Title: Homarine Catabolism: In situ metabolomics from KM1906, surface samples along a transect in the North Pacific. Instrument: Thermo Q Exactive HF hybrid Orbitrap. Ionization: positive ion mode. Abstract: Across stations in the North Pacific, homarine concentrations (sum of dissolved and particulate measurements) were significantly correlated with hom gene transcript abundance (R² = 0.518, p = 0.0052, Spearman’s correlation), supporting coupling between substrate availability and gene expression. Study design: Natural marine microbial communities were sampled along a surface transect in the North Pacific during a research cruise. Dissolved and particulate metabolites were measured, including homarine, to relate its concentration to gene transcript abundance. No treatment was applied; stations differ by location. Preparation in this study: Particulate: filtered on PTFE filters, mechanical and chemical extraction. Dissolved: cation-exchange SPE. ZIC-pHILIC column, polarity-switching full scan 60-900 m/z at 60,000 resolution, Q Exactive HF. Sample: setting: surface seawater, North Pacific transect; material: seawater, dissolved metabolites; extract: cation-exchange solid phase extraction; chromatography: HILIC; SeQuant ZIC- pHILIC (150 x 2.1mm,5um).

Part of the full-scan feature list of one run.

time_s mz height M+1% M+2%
725 180.044 1.0e5 - -
726 137.984 1.2e5 - -
729 278.903 2.2e5 - -
731 62.982 3.1e5 - -
732 218.936 1.4e5 - -
734 61.040 2.5e5 - -
745 399.127 2.3e5 - -
745 461.128 1.9e5 - -
745 379.150 1.1e5 - -
748 372.190 1.8e6 - -
748 371.187 2.4e5 - -
748 731.302 1.8e5 - -
749 377.145 4.7e6 1 -
749 376.142 5.9e5 - -
749 393.119 1.4e5 - -
751 75.100 2.0e5 - -
751 119.069 1.8e5 - -
751 212.074 1.1e5 - -
752 521.180 1.7e5 - -
752 95.050 1.5e5 - -
753 167.023 4.1e5 - -
753 124.087 3.2e5 - -
754 61.040 2.5e5 - -
754 189.005 2.2e5 - -
754 86.061 1.3e5 - -
759 127.025 1.2e5 - -
760 173.031 4.5e5 5 6
760 216.994 3.5e5 - -
760 124.087 3.2e5 - -
760 195.012 1.5e5 - -
760 144.982 1.5e5 - -
763 97.992 2.6e5 - -
768 218.936 1.1e5 - -
769 62.982 3.6e5 - -
769 64.016 3.0e5 - -
769 98.072 1.6e5 - -
770 144.927 9.8e4 - -
772 61.040 2.5e5 - -
777 128.953 1.2e6 - -
777 95.050 1.5e5 11 -
